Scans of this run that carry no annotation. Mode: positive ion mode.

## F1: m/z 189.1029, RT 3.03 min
97.0996 24
107.0846 12
111.0806 6
125.0941 100
126.0969 8
127.1022 6
135.0789 7
143.1040 9
153.0912 16
171.0993 35

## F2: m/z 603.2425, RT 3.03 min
205.0846 16
209.0466 18
227.0577 61
245.0678 42
263.0764 9
265.1064 21
365.1371 14
401.1541 12
415.1598 100
416.1690 19

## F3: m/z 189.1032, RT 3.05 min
97.1000 20
107.0832 13
125.0948 100
126.0979 8
135.0800 6
143.1063 8
153.0886 5
171.1000 42
172.1021 10

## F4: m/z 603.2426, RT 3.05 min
209.0471 11
211.0972 5
227.0579 27
228.0601 6
245.0686 19
263.0772 10
365.1350 10
415.1619 100
416.1627 19
417.1677 7

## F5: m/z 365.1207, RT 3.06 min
109.1045 70
119.0440 54
163.0694 52
221.1171 54
243.0972 100
251.0259 61
262.0656 50
291.1479 50
299.1252 59
363.1795 89

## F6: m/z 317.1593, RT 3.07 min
105.0311 37
107.0464 22
108.0527 13
133.0620 19
147.0788 11
149.0581 100
150.0602 27
177.0888 70
183.1047 11
284.1268 10

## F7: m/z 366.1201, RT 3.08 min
109.0609 57
127.0731 55
157.0176 55
163.0383 62
190.0696 57
215.0923 57
244.1014 100
271.0633 57
282.0795 60
364.1823 60

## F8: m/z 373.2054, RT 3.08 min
109.1005 9
119.0850 11
133.1004 9
135.1168 30
137.0940 7
175.1462 12
193.1572 36
209.1524 6
211.1676 100
212.1708 16

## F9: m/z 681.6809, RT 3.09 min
254.0716 5
337.1027 58
338.1050 28
339.1123 8
362.1197 5
365.1348 100
365.1864 5
366.1347 46
367.1358 8
367.2079 9

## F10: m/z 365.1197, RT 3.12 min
193.1213 78
209.1217 50
243.0954 100
248.1392 85
249.1738 52
283.0953 52
319.1081 61
344.1375 56
363.1322 61
363.1709 96

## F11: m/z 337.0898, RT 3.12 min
128.0382 19
165.1162 16
223.0992 17
225.0813 19
227.1261 16
235.1722 16
285.1551 17
303.1201 22
318.0593 16
335.1802 100

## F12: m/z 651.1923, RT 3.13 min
307.1483 30
335.1847 9
337.1022 100
338.1025 16
341.1906 11
352.2097 7
365.1359 16
367.2122 7
375.2607 7
584.8439 7

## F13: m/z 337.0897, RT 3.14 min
145.0859 31
165.0448 22
165.0908 21
234.0973 21
258.0866 29
267.0877 36
283.1506 46
299.1967 26
335.1381 39
335.1784 100

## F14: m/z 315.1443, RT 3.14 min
105.0317 33
105.0674 11
107.0477 35
108.0507 9
133.0620 27
134.0662 9
149.0581 100
150.0597 9
177.0891 33
191.1009 11

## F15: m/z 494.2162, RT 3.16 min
107.0476 65
133.0633 37
177.0873 14
191.1078 18
295.1328 16
296.1353 15
297.1468 87
298.1511 20
315.1568 100
316.1600 25

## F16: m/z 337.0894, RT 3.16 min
111.0400 20
193.0815 20
195.0990 20
258.0872 21
283.1533 27
301.1628 34
313.8926 20
321.1657 24
335.1400 39
335.1822 100

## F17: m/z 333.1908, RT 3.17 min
105.0318 34
133.0677 6
149.0586 100
150.0617 32
173.1229 6
177.0875 9
181.0997 6
199.0763 6
231.1394 6
301.1641 7

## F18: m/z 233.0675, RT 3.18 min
105.0320 100
105.0700 70
168.1161 70
173.0816 76
178.9996 70
201.0982 70
207.1139 70
209.0670 70
226.1247 76
231.0947 84

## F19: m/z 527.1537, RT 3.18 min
105.0326 6
140.0423 9
153.0529 22
154.0633 9
181.0475 100
182.0516 24
185.0782 23
199.0589 16
325.0909 13
343.0984 20

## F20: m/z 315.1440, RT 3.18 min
105.0311 46
106.0355 12
107.0485 33
149.0578 100
150.0611 14
177.0891 44
211.0735 11
237.0872 24
237.1519 12
295.1323 21

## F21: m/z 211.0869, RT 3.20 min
105.0322 44
106.0362 6
149.0583 100
150.0620 12

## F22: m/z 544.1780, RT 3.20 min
149.0575 7
153.0527 10
181.0478 100
182.0502 11
185.0789 19
199.0596 16
233.0763 9
325.0887 7
337.1022 57
343.0997 23

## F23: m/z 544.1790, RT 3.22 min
149.0570 10
153.0514 9
181.0479 100
182.0518 13
185.0791 21
199.0595 15
233.0774 8
337.1033 34
338.1028 6
343.0999 29

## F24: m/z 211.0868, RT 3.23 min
105.0324 37
106.0363 5
149.0584 100
150.0606 11

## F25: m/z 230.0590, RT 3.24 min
100.9878 4
105.0318 50
106.0375 5
149.0585 100
150.0616 21
179.0005 6
211.0943 64
212.0996 11
213.0979 7
220.0922 4

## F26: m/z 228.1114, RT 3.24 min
105.0313 21
109.1024 3
127.1179 4
129.0146 4
146.0382 4
149.0589 100
150.0621 18
169.1154 4
209.1525 5
211.0971 8

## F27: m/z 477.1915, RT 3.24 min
211.0729 19
219.0765 18
233.0932 12
237.0906 14
249.0903 14
279.1352 77
280.1415 16
297.1473 100
298.1495 26
315.1590 13

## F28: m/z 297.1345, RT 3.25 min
133.0631 27
177.0893 50
194.0736 26
211.0732 47
223.0744 48
237.0894 80
251.1032 26
257.2464 77
261.1278 34
279.1358 100

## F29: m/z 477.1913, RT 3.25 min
195.0780 9
199.0741 10
211.0755 13
219.0760 14
223.0741 12
237.0865 15
279.1360 81
280.1399 19
297.1462 100
298.1507 30

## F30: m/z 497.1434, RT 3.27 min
151.0375 100
152.0412 19
153.0506 14
169.0470 37
185.0814 27
253.0649 13
267.1196 14
275.0887 14
295.0809 15
313.0879 38

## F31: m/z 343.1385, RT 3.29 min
105.0320 68
106.0371 7
155.1076 10
163.0736 100
164.0774 17
181.0464 11
183.0925 8
301.2368 7
307.1890 9
327.1652 10

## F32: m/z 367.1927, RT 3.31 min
251.1223 12
252.1212 5
291.1514 4
309.1638 9
365.1339 100
365.1930 12

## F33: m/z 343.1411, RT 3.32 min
105.0324 48
127.0761 6
163.0742 100
164.0757 20
191.0877 8
234.0668 5
245.0983 5
248.1331 5
275.1995 9
291.1908 5

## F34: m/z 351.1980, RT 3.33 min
225.1261 46
235.0972 76
274.1124 49
293.1344 49
333.2062 100
334.2041 56
335.2917 61
349.1209 66
349.1637 88
349.1949 100

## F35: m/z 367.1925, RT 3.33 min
247.1819 3
251.1210 10
309.1622 7
365.1345 100
365.1970 6

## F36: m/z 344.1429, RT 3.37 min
105.0321 60
132.0994 6
149.0592 8
163.0728 100
164.0779 17
181.0489 6
211.1321 7
275.1999 8
293.2090 7
311.1842 7

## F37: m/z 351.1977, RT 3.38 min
161.0968 48
171.0937 36
189.0911 53
235.0957 77
307.1465 100
308.1389 47
315.1972 49
317.2088 59
333.2026 57
349.1934 59

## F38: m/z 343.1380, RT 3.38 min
105.0322 44
123.0775 6
163.0731 100
164.0766 18
185.1162 6
275.1966 6
283.1487 5
293.2074 7
311.2213 4
343.1380 7

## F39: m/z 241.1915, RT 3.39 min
94.9527 33
105.0319 55
109.0990 53
163.0723 100
201.1103 49
209.1504 65
223.0911 41
225.1503 48
239.0896 34
239.1234 52

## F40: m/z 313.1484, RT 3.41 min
105.0323 30
123.0444 8
149.0580 100
175.1482 12
177.0896 40
255.1563 9
275.1534 10
275.1978 10
276.1980 12
311.1791 9

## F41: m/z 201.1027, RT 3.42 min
101.0574 35
111.0430 100
112.0460 31
113.0455 8
129.0535 62
137.0951 12
147.0633 16
156.1044 7
162.0698 7
183.0972 16

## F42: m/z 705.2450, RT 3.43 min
140.0462 10
163.0729 12
181.0475 100
182.0517 15
199.0614 10
327.1566 9
343.1007 43
344.1017 11
365.1343 100
366.1371 35

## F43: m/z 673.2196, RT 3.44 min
105.0324 18
149.0567 16
151.0371 40
153.0511 14
163.0739 27
181.0480 100
182.0495 16
313.0877 50
331.1496 14
343.0983 29

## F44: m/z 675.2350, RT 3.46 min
137.0564 8
151.0371 100
163.0736 14
169.0481 19
181.0485 14
313.0901 71
314.0909 23
327.1566 17
337.1043 12
365.1352 28

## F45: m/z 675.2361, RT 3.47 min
137.0570 16
151.0383 61
163.0742 39
169.0484 25
295.0772 12
313.0901 100
314.0902 14
337.1032 39
343.1549 26
365.1343 88

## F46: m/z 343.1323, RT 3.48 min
105.0326 41
155.1068 6
163.0737 100
164.0773 19
165.0826 9
193.1281 6
264.9606 6
289.1798 7
292.1247 5
325.0794 5

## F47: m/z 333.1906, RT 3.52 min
105.0329 28
106.0355 8
149.0587 100
150.0596 7
239.1065 6
276.0185 6
279.1961 7
299.1827 7
315.1959 7
331.1173 8

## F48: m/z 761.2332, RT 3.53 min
107.0500 13
145.0627 12
181.0490 100
182.0520 27
199.0563 13
205.0927 10
235.0972 16
343.0981 50
401.1564 33
403.1697 11

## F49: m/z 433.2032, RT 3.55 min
107.0479 45
131.0478 36
187.1109 21
203.0676 9
213.1272 8
307.1677 100
308.1700 30
349.1768 30
361.1762 27
379.1833 13

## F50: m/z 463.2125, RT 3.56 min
107.0479 100
187.1118 14
189.1242 15
283.1660 55
284.1707 29
307.1685 25
331.1666 25
349.1774 36
373.1770 23
429.2014 15

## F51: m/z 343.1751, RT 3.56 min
105.0317 29
106.0367 7
107.0471 6
163.0730 100
164.0773 10
167.0712 4
226.1204 5
244.9924 4
291.1911 10
327.0721 5

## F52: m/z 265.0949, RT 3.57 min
116.0586 11
145.0604 17
173.0586 58
190.0592 35
203.0702 13
205.0845 100
206.0874 19
217.0854 40
223.0953 11
247.0912 11

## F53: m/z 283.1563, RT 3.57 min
107.0483 100
108.0533 14
121.0658 7
133.0642 18
189.0703 8
189.1237 24
204.0468 8
211.0720 9
239.0172 9
281.1507 17

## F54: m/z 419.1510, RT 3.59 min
117.0686 28
174.0608 23
205.0832 100
217.0845 39
235.0938 74
247.0937 29
265.1044 28
330.1040 30
383.1502 23
401.1563 29

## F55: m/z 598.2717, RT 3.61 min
124.9976 26
163.0719 14
184.0712 100
184.1265 14
284.1602 13
307.1728 17
343.0984 15
435.1635 13
595.3370 14
596.2819 14

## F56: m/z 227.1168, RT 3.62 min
107.0832 15
119.0819 12
121.0986 12
123.0784 11
135.1145 37
149.0584 18
163.1100 100
181.1188 51
207.1312 11
209.1163 67

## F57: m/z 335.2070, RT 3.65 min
105.0317 81
149.0571 71
150.0588 90
251.0984 100
277.1096 52
283.0955 52
299.1993 56
317.1560 52
317.2109 50
333.1607 56

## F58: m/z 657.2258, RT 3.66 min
107.0485 10
107.0836 10
140.0442 9
153.0511 14
153.0863 7
181.0485 100
182.0497 14
199.0603 12
343.1025 44
344.1039 9

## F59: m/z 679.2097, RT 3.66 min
119.0857 8
137.0603 8
337.1020 45
337.2005 8
338.1068 15
338.2059 7
339.1692 9
365.1341 100
365.1848 7
366.1353 24

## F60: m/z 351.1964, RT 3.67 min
105.0721 21
131.9738 25
224.0029 23
262.1009 24
263.0868 22
275.2130 22
324.1621 22
333.1982 27
349.1647 37
349.1953 100

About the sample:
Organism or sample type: Homo sapiens
Mass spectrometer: maXis
Run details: material: skin swab
Project: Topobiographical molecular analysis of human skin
